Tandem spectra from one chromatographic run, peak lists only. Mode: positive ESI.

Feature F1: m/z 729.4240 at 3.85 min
109.032  37%; 131.069  36%; 134.090  43%; 135.042  43%; 151.035  62%; 173.080  48%; 177.109  66%; 186.089  39%; 201.119  40%; 218.112  47%; 239.141  36%; 257.096  38%; 292.201  39%; 297.108  64%; 313.100  41%; 327.198  83%; 344.227  59%; 351.139  36%; 389.198  40%; 399.195  37%; 409.182  39%; 432.272  38%; 438.236  42%; 446.157  37%; 448.108  37%; 481.275  36%; 482.231  38%; 522.294  40%; 563.203  38%; 596.833  42%; 631.502  50%; 655.366  38%; 697.265  36%; 704.890  40%; 722.947  38%; 729.422  100%

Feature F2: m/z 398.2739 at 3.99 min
81.071  38%; 100.054  49%; 103.073  92%; 105.066  46%; 121.060  42%; 127.071  39%; 131.105  45%; 133.111  61%; 135.084  38%; 147.108  38%; 165.054  51%; 175.110  41%; 183.101  63%; 185.114  53%; 189.086  47%; 191.104  43%; 196.054  63%; 204.073  43%; 208.129  38%; 209.114  44%; 217.821  68%; 229.142  60%; 258.085  38%; 288.131  44%; 292.218  38%; 298.198  39%; 329.212  56%; 337.104  56%; 342.175  47%; 345.208  48%; 361.307  38%; 365.197  65%; 365.259  49%; 376.032  41%; 382.182  39%; 398.272  100%

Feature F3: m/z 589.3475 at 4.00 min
109.027  47%; 133.086  100%; 134.083  42%; 151.096  41%; 153.058  40%; 167.070  36%; 177.111  95%; 178.121  40%; 193.090  36%; 195.090  35%; 199.122  36%; 201.109  59%; 201.126  41%; 212.149  34%; 216.135  36%; 219.119  42%; 221.140  40%; 233.788  37%; 251.132  37%; 277.172  41%; 281.115  37%; 281.159  37%; 300.182  43%; 305.865  42%; 306.174  37%; 310.121  40%; 318.205  42%; 329.880  35%; 344.879  38%; 350.186  46%; 417.650  50%; 436.739  62%; 469.228  49%; 575.007  41%; 585.364  50%; 587.348  60%

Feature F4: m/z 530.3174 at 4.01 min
87.041  39%; 109.029  38%; 125.020  45%; 125.093  45%; 133.085  100%; 135.079  45%; 143.102  45%; 144.081  50%; 153.050  41%; 165.100  41%; 171.103  43%; 195.116  43%; 199.075  46%; 215.124  76%; 239.147  40%; 259.149  49%; 262.121  43%; 277.162  45%; 283.172  45%; 285.133  38%; 291.118  38%; 294.178  43%; 300.202  41%; 303.184  59%; 338.189  47%; 347.169  41%; 409.162  44%; 421.735  39%; 438.202  43%; 446.728  41%; 461.264  42%; 465.287  55%; 473.786  43%; 506.291  43%; 523.260  39%; 527.293  40%

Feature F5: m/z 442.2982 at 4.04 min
103.072  57%; 107.087  38%; 110.095  32%; 127.112  36%; 131.085  31%; 141.085  36%; 145.087  40%; 147.038  43%; 147.102  70%; 155.043  42%; 175.136  40%; 177.112  36%; 199.055  31%; 201.116  45%; 202.107  38%; 204.059  45%; 209.045  31%; 210.098  31%; 213.102  46%; 227.086  34%; 229.052  31%; 233.187  38%; 309.210  38%; 315.666  45%; 333.127  36%; 359.081  36%; 385.071  37%; 397.129  37%; 405.191  35%; 406.300  38%; 409.257  55%; 424.414  30%; 425.155  38%; 433.691  34%; 440.185  40%; 442.301  100%

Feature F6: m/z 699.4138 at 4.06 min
121.097  37%; 133.024  41%; 133.087  93%; 151.076  71%; 177.110  100%; 187.110  41%; 201.113  40%; 209.079  39%; 245.143  60%; 246.142  38%; 256.173  45%; 283.173  37%; 289.166  51%; 291.179  36%; 305.163  49%; 349.187  73%; 371.224  37%; 393.283  37%; 479.250  37%; 500.807  43%; 520.346  40%; 523.652  36%; 524.809  39%; 556.285  41%; 563.085  36%; 567.308  52%; 567.344  36%; 569.293  38%; 606.777  44%; 611.329  37%; 627.478  37%; 634.309  41%; 675.419  47%; 675.899  40%; 696.377  55%; 699.409  51%

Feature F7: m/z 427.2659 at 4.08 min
121.062  16%; 121.097  12%; 124.080  14%; 129.055  13%; 137.097  14%; 147.115  11%; 151.035  12%; 155.147  16%; 162.075  15%; 167.068  14%; 179.107  12%; 184.125  13%; 190.050  12%; 192.020  16%; 197.125  13%; 211.090  14%; 227.071  11%; 228.809  13%; 229.112  13%; 243.148  15%; 249.120  16%; 291.081  12%; 324.214  14%; 345.197  11%; 358.113  14%; 363.123  11%; 376.217  13%; 377.263  11%; 379.277  12%; 381.095  13%; 393.220  11%; 395.131  11%; 408.198  14%; 420.658  12%; 425.278  17%; 427.266  100%

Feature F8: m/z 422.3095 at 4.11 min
89.055  34%; 109.100  40%; 121.912  45%; 129.065  34%; 131.087  41%; 156.078  39%; 158.086  31%; 172.137  30%; 174.117  31%; 177.125  37%; 179.067  36%; 179.150  35%; 221.143  37%; 227.134  55%; 229.142  100%; 239.138  41%; 245.135  34%; 251.079  35%; 258.155  33%; 267.147  32%; 268.898  37%; 269.175  89%; 270.174  38%; 295.226  34%; 302.170  37%; 312.826  34%; 323.195  30%; 340.192  34%; 351.253  48%; 362.233  29%; 367.195  38%; 367.254  48%; 369.297  44%; 378.279  43%; 383.201  33%; 405.246  31%

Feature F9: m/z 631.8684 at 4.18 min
125.103  41%; 131.000  39%; 133.085  65%; 153.055  38%; 161.046  44%; 162.067  39%; 177.115  68%; 181.044  40%; 203.083  41%; 209.024  48%; 215.128  82%; 218.117  46%; 239.150  38%; 241.162  42%; 251.063  41%; 252.088  42%; 254.150  41%; 259.151  48%; 261.108  46%; 283.183  48%; 300.196  41%; 311.183  47%; 321.106  42%; 322.134  38%; 343.190  39%; 357.226  41%; 371.230  65%; 407.150  41%; 411.736  42%; 415.258  60%; 429.215  42%; 507.242  39%; 532.728  39%; 532.831  48%; 547.161  39%; 567.297  100%

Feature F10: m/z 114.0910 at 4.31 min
93.507  17%; 114.091  100%

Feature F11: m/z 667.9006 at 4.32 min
107.085  62%; 124.079  100%; 130.049  55%; 133.086  58%; 145.063  63%; 146.097  87%; 153.053  99%; 179.070  60%; 199.139  55%; 217.102  68%; 219.143  71%; 221.136  89%; 239.140  55%; 240.190  56%; 243.154  69%; 253.152  61%; 256.166  57%; 265.165  57%; 273.157  65%; 285.152  56%; 291.202  62%; 294.165  59%; 295.182  54%; 302.083  54%; 340.217  75%; 350.234  54%; 353.215  62%; 357.126  58%; 361.231  68%; 383.248  57%; 504.157  56%; 510.300  66%; 523.262  57%; 608.393  60%; 634.398  55%; 664.350  79%

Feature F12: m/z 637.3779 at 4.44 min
80.055  60%; 87.039  46%; 89.061  68%; 99.046  44%; 124.080  63%; 133.086  100%; 155.095  43%; 177.111  60%; 178.119  28%; 190.118  34%; 191.040  49%; 195.129  41%; 222.140  29%; 243.154  42%; 257.189  29%; 284.887  29%; 295.148  28%; 298.161  33%; 299.195  28%; 307.128  35%; 319.190  28%; 335.231  39%; 344.145  28%; 351.219  28%; 364.909  34%; 393.240  28%; 462.290  29%; 501.889  32%; 575.822  38%; 595.843  28%; 599.390  32%; 609.105  32%; 632.342  33%; 634.619  32%; 635.377  39%; 637.386  39%

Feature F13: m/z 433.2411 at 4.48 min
97.064  63%; 114.107  61%; 122.084  53%; 139.076  51%; 140.114  66%; 165.090  58%; 167.073  64%; 171.092  52%; 179.102  58%; 183.128  68%; 191.150  65%; 193.054  66%; 195.865  77%; 201.040  52%; 215.031  65%; 223.134  66%; 227.128  51%; 227.167  72%; 233.156  61%; 235.106  58%; 235.130  54%; 295.158  61%; 311.220  65%; 321.204  51%; 329.101  59%; 335.038  89%; 359.729  100%; 383.244  84%; 395.273  59%; 397.217  59%; 397.278  55%; 398.092  56%; 415.234  81%; 416.242  65%; 417.139  54%; 431.289  55%

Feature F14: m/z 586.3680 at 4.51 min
113.064  62%; 123.116  63%; 133.085  56%; 142.093  61%; 153.089  51%; 159.064  57%; 160.988  54%; 168.108  65%; 177.117  52%; 178.112  61%; 184.068  55%; 199.130  51%; 209.163  52%; 221.140  52%; 227.131  60%; 239.130  54%; 243.150  64%; 257.099  53%; 265.139  82%; 283.169  55%; 291.203  55%; 299.161  58%; 327.120  52%; 327.201  58%; 344.232  52%; 349.186  58%; 369.186  100%; 409.243  55%; 435.229  57%; 458.073  57%; 471.267  56%; 487.326  54%; 553.372  52%; 554.344  51%; 562.826  54%; 583.296  55%

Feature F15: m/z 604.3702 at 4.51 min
87.042  52%; 89.057  83%; 101.060  50%; 109.039  61%; 113.058  44%; 124.076  100%; 133.087  73%; 135.045  44%; 139.071  44%; 146.094  61%; 177.108  98%; 179.110  45%; 199.095  56%; 199.131  52%; 207.106  65%; 221.131  48%; 239.150  51%; 245.150  79%; 271.846  63%; 285.135  51%; 287.685  54%; 321.214  52%; 332.199  48%; 357.222  45%; 382.190  45%; 393.207  81%; 393.222  44%; 393.233  55%; 435.220  65%; 468.277  44%; 497.795  65%; 511.455  65%; 551.379  48%; 562.326  49%; 571.284  50%; 586.803  46%

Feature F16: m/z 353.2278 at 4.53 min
99.042  24%; 99.080  39%; 105.068  37%; 115.068  31%; 115.113  25%; 144.097  46%; 159.074  31%; 159.971  13%; 163.129  40%; 196.010  40%; 197.035  32%; 222.108  45%; 225.038  31%; 227.131  34%; 236.104  30%; 239.168  33%; 265.169  34%; 275.200  29%; 280.149  26%; 294.138  21%; 295.144  49%; 295.212  31%; 301.141  25%; 304.115  33%; 313.160  29%; 313.977  10%; 317.187  28%; 319.190  24%; 325.002  26%; 335.285  29%; 336.087  33%; 337.192  21%; 349.223  18%; 351.213  69%; 351.266  21%; 353.230  100%

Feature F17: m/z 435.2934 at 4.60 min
78.967  48%; 91.055  32%; 99.042  31%; 113.136  62%; 114.087  30%; 123.120  43%; 125.095  47%; 135.114  73%; 167.069  30%; 176.119  30%; 181.156  29%; 193.154  30%; 195.170  33%; 196.107  37%; 207.132  34%; 219.212  100%; 220.210  32%; 225.131  35%; 227.131  50%; 233.105  42%; 245.139  35%; 246.129  33%; 253.127  32%; 255.232  95%; 275.193  34%; 290.122  30%; 328.142  47%; 333.214  40%; 351.202  34%; 352.228  41%; 370.226  36%; 375.211  31%; 416.262  32%; 417.159  29%; 421.825  32%; 429.095  32%

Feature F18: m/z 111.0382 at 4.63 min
88.023  93%; 96.005  59%; 99.016  100%; 99.925  41%; 111.036  100%

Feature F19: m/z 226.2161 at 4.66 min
90.977  32%; 105.030  25%; 109.106  37%; 114.088  18%; 117.896  3%; 119.986  3%; 127.071  26%; 151.116  22%; 164.095  5%; 175.139  33%; 183.120  13%; 184.063  7%; 185.165  24%; 189.122  21%; 203.109  9%; 209.163  22%; 209.847  5%; 210.084  17%; 211.093  28%; 216.120  27%; 226.216  100%

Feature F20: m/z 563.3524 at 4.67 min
121.040  49%; 133.085  100%; 135.117  44%; 137.023  77%; 140.068  47%; 149.099  44%; 155.096  48%; 163.094  44%; 178.093  54%; 179.107  54%; 185.081  43%; 195.993  49%; 212.036  45%; 212.146  45%; 222.137  52%; 225.119  43%; 239.144  83%; 243.151  54%; 250.188  46%; 263.146  42%; 274.139  44%; 289.215  42%; 307.146  47%; 316.211  42%; 351.206  46%; 412.221  47%; 438.236  42%; 452.149  42%; 475.285  44%; 505.327  61%; 526.294  48%; 532.763  50%; 547.291  61%; 547.384  46%; 561.338  74%; 563.354  61%

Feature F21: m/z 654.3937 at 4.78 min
87.041  26%; 107.049  28%; 117.092  23%; 124.080  29%; 133.085  43%; 151.106  24%; 166.065  27%; 166.116  27%; 190.121  26%; 195.129  24%; 205.009  26%; 212.149  24%; 217.114  24%; 239.150  41%; 240.227  44%; 243.156  43%; 263.075  24%; 270.184  27%; 287.682  31%; 332.195  27%; 336.681  28%; 365.273  100%; 366.289  25%; 367.309  24%; 373.181  26%; 439.235  24%; 445.171  24%; 457.150  26%; 473.544  26%; 517.732  27%; 543.248  24%; 618.848  28%; 627.861  26%; 629.875  25%; 651.259  24%; 652.125  26%

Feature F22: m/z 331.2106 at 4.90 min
95.053  42%; 95.094  40%; 97.101  50%; 109.065  60%; 109.106  41%; 115.037  38%; 116.841  35%; 121.099  37%; 125.091  47%; 130.047  42%; 130.121  36%; 135.119  50%; 141.944  53%; 143.109  35%; 149.059  100%; 149.084  75%; 150.067  40%; 161.132  36%; 167.076  36%; 181.049  47%; 187.096  37%; 188.175  49%; 189.113  38%; 208.103  39%; 215.180  50%; 251.205  45%; 257.058  43%; 275.322  41%; 279.192  38%; 287.200  37%; 293.201  41%; 295.230  46%; 313.093  39%; 313.226  39%; 315.211  37%; 331.210  78%

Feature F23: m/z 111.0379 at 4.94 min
79.017  8%; 88.023  35%; 93.071  26%; 93.127  20%; 99.013  100%; 109.038  26%

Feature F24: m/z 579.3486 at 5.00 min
137.102  28%; 167.068  26%; 193.085  26%; 197.116  27%; 199.125  35%; 217.196  30%; 229.082  25%; 243.151  23%; 249.142  25%; 256.185  24%; 265.136  27%; 267.020  26%; 275.124  24%; 283.175  27%; 295.240  29%; 299.198  28%; 311.228  28%; 316.319  26%; 327.203  27%; 331.927  24%; 337.210  28%; 353.202  25%; 353.236  35%; 358.941  24%; 402.188  29%; 405.263  27%; 422.254  25%; 477.093  27%; 479.237  31%; 479.772  36%; 510.808  25%; 526.323  31%; 576.333  35%; 577.328  100%; 577.391  42%; 579.346  77%

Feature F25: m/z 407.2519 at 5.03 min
113.062  87%; 121.036  49%; 121.099  40%; 122.051  54%; 125.096  59%; 133.102  63%; 151.101  45%; 159.114  39%; 175.112  61%; 178.127  38%; 185.135  54%; 226.065  52%; 235.100  33%; 238.087  45%; 240.915  65%; 243.178  64%; 259.130  52%; 261.970  44%; 273.185  38%; 289.157  61%; 346.257  43%; 355.230  39%; 367.142  39%; 369.247  47%; 370.853  44%; 371.232  45%; 374.211  34%; 386.176  48%; 389.239  51%; 390.257  55%; 391.200  49%; 391.255  52%; 397.735  50%; 405.139  43%; 405.268  54%; 407.252  100%

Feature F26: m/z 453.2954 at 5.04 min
95.082  38%; 121.034  44%; 125.096  67%; 136.077  41%; 143.087  46%; 155.105  49%; 161.094  44%; 161.132  27%; 163.045  48%; 181.055  46%; 181.087  43%; 183.104  32%; 186.102  46%; 200.044  37%; 207.146  41%; 221.143  50%; 227.131  49%; 253.171  28%; 267.095  41%; 267.212  34%; 278.212  28%; 285.192  43%; 316.193  49%; 319.187  100%; 335.172  47%; 343.187  39%; 359.246  29%; 373.231  40%; 400.260  28%; 418.219  28%; 433.281  32%; 436.289  92%; 439.260  44%; 443.235  50%; 450.362  44%; 451.266  45%

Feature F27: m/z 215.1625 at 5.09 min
116.002  100%; 151.111  74%; 153.158  65%; 168.023  54%; 169.119  53%; 174.122  74%; 179.139  38%; 187.137  54%; 197.156  53%; 202.085  57%; 208.051  74%

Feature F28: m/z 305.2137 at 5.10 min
83.900  25%; 95.090  21%; 107.085  24%; 112.079  18%; 113.062  23%; 121.025  21%; 124.117  20%; 129.092  22%; 133.102  19%; 135.110  5%; 135.933  4%; 137.092  23%; 145.123  6%; 153.133  12%; 165.052  25%; 165.169  17%; 167.142  19%; 168.084  17%; 199.165  16%; 201.136  7%; 215.182  12%; 229.197  15%; 231.841  7%; 249.208  15%; 269.211  18%; 286.305  13%; 287.119  7%; 287.206  100%; 287.247  4%; 288.205  40%; 288.245  16%; 289.222  21%; 289.276  19%; 298.161  15%; 303.162  10%; 305.210  60%

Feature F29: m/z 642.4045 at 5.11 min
89.057  75%; 98.101  98%; 102.068  73%; 133.087  67%; 141.087  82%; 143.106  100%; 185.116  70%; 189.114  76%; 209.151  69%; 210.138  77%; 215.159  70%; 244.051  69%; 268.158  65%; 272.099  63%; 285.109  98%; 301.279  75%; 301.320  63%; 308.192  81%; 334.143  65%; 372.191  82%; 377.147  64%; 411.268  71%; 417.143  73%; 417.243  83%; 465.249  71%; 479.245  62%; 483.284  73%; 503.078  76%; 538.347  73%; 545.391  70%; 591.309  68%; 621.269  76%; 622.320  75%; 627.896  89%; 639.378  76%; 640.389  79%

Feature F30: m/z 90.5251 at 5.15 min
79.017  100%; 88.022  52%; 89.020  31%

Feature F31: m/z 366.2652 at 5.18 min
80.946  33%; 85.099  32%; 125.091  36%; 133.098  79%; 149.131  34%; 151.106  52%; 156.060  38%; 160.986  43%; 163.071  39%; 166.121  36%; 170.081  28%; 173.033  43%; 175.144  46%; 187.088  45%; 189.095  38%; 192.097  42%; 197.105  37%; 210.111  70%; 213.120  45%; 262.209  39%; 268.103  39%; 279.182  27%; 299.150  34%; 302.180  42%; 302.239  36%; 303.253  35%; 311.204  33%; 331.218  28%; 333.116  30%; 333.211  55%; 348.136  36%; 348.256  100%; 349.253  94%; 351.195  37%; 364.302  47%; 366.265  97%

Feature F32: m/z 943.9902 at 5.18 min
118.837  61%; 165.172  42%; 199.137  54%; 243.055  68%; 248.910  42%; 275.081  50%; 287.197  44%; 292.861  42%; 365.202  41%; 366.187  43%; 381.196  39%; 397.268  47%; 417.139  42%; 440.357  49%; 453.236  42%; 467.295  46%; 473.289  51%; 485.165  43%; 491.169  39%; 508.112  38%; 508.255  41%; 546.338  46%; 563.350  39%; 596.799  45%; 625.070  42%; 633.853  38%; 672.606  42%; 707.185  42%; 734.091  44%; 782.115  50%; 846.147  44%; 866.086  43%; 885.281  43%; 941.394  39%; 941.506  64%; 943.986  100%

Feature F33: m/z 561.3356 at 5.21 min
81.072  63%; 93.067  60%; 99.038  45%; 125.067  58%; 138.062  43%; 138.100  55%; 186.099  46%; 191.131  45%; 193.159  47%; 201.159  43%; 209.154  48%; 213.117  52%; 230.094  59%; 233.153  45%; 238.179  50%; 249.089  48%; 251.205  53%; 261.144  50%; 266.183  54%; 270.851  88%; 317.052  46%; 317.183  58%; 325.128  63%; 347.215  49%; 443.260  47%; 480.565  63%; 482.432  44%; 484.342  48%; 485.208  54%; 487.211  45%; 493.259  45%; 501.314  45%; 506.379  59%; 523.384  50%; 559.355  51%; 561.333  100%

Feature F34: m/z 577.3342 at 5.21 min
109.025  59%; 133.086  65%; 153.087  74%; 157.082  80%; 173.792  59%; 181.162  61%; 190.110  70%; 199.120  62%; 199.162  62%; 207.138  100%; 211.136  60%; 241.131  54%; 257.185  62%; 265.175  49%; 293.194  50%; 297.193  52%; 309.117  50%; 315.073  51%; 315.154  56%; 319.258  52%; 321.204  60%; 339.168  52%; 346.207  63%; 364.179  53%; 367.161  54%; 369.198  49%; 382.832  46%; 391.236  50%; 401.192  84%; 409.219  50%; 419.192  46%; 421.192  48%; 421.723  59%; 561.313  51%; 563.972  54%; 575.355  60%

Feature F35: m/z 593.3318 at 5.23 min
99.040  67%; 113.056  71%; 114.096  74%; 127.107  71%; 133.084  69%; 140.128  72%; 143.104  64%; 181.128  86%; 199.134  61%; 210.118  75%; 223.140  78%; 229.128  64%; 239.147  60%; 245.157  72%; 247.100  72%; 255.098  100%; 256.125  61%; 268.172  72%; 281.108  65%; 305.166  61%; 327.203  65%; 331.055  74%; 333.218  74%; 339.027  100%; 354.294  72%; 395.320  65%; 402.164  93%; 471.707  79%; 473.125  85%; 475.298  65%; 504.305  62%; 511.208  76%; 514.242  68%; 541.368  88%; 556.782  65%; 575.291  85%

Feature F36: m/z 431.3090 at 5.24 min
109.102  6%; 113.117  6%; 114.090  4%; 133.066  9%; 134.065  4%; 135.080  6%; 135.123  4%; 183.018  5%; 195.139  5%; 197.153  4%; 217.085  4%; 221.134  4%; 226.149  5%; 230.251  5%; 233.159  4%; 251.962  7%; 254.033  5%; 254.212  5%; 254.248  100%; 255.249  17%; 256.246  5%; 274.044  5%; 310.216  4%; 312.211  4%; 312.252  11%; 313.234  4%; 313.254  4%; 325.164  5%; 328.225  4%; 346.805  5%; 370.735  4%; 381.670  4%; 402.962  4%; 411.260  4%; 416.185  4%; 431.312  9%

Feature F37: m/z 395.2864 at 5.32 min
121.104  75%; 127.071  91%; 141.090  70%; 142.045  78%; 142.090  72%; 166.131  100%; 167.102  78%; 171.100  14%; 190.127  91%; 223.178  92%; 233.086  58%; 272.155  55%; 277.116  88%; 285.199  55%; 289.178  72%; 307.166  100%; 315.193  41%; 321.054  83%; 331.055  56%; 337.126  17%; 337.280  50%; 345.234  75%; 360.231  17%; 361.205  56%; 373.273  9%; 375.246  56%; 377.224  80%; 378.260  83%; 380.242  77%; 392.992  34%; 393.184  73%; 393.189  56%; 393.206  83%; 393.272  39%; 393.301  92%

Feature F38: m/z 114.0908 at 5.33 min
83.463  6%; 114.092  100%

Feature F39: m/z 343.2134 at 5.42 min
88.038  31%; 90.981  29%; 104.060  33%; 135.080  27%; 135.112  20%; 140.067  20%; 147.120  28%; 150.101  16%; 151.108  26%; 163.078  100%; 163.953  12%; 186.968  28%; 187.145  30%; 189.190  17%; 192.150  16%; 207.118  18%; 216.927  19%; 219.064  24%; 223.048  23%; 226.218  17%; 227.215  27%; 233.184  19%; 240.227  21%; 245.154  18%; 263.185  13%; 279.192  26%; 281.145  34%; 291.196  26%; 299.151  23%; 306.174  23%; 309.236  20%; 310.174  20%; 311.218  22%; 323.017  20%; 325.200  41%; 325.250  34%

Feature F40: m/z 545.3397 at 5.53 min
100.949  56%; 143.104  84%; 153.072  47%; 159.115  59%; 181.116  53%; 192.100  49%; 226.170  46%; 227.137  50%; 243.145  49%; 263.166  78%; 273.182  46%; 277.212  52%; 293.211  83%; 299.230  61%; 303.232  48%; 307.184  46%; 311.246  61%; 323.220  64%; 337.121  47%; 344.234  68%; 372.275  57%; 386.141  53%; 393.276  51%; 398.219  47%; 401.264  60%; 411.241  47%; 427.269  52%; 430.245  55%; 457.737  55%; 466.180  60%; 487.301  100%; 508.363  49%; 513.319  51%; 525.392  55%; 542.376  48%; 545.340  76%

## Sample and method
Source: Homo sapiens
Acquired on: maXis
Time: week 9
Material: skin swab, Face
Clinical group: healthy
Treatment: personal products resumed
Method: C18 positive ESI, maXis Q-TOF
Study: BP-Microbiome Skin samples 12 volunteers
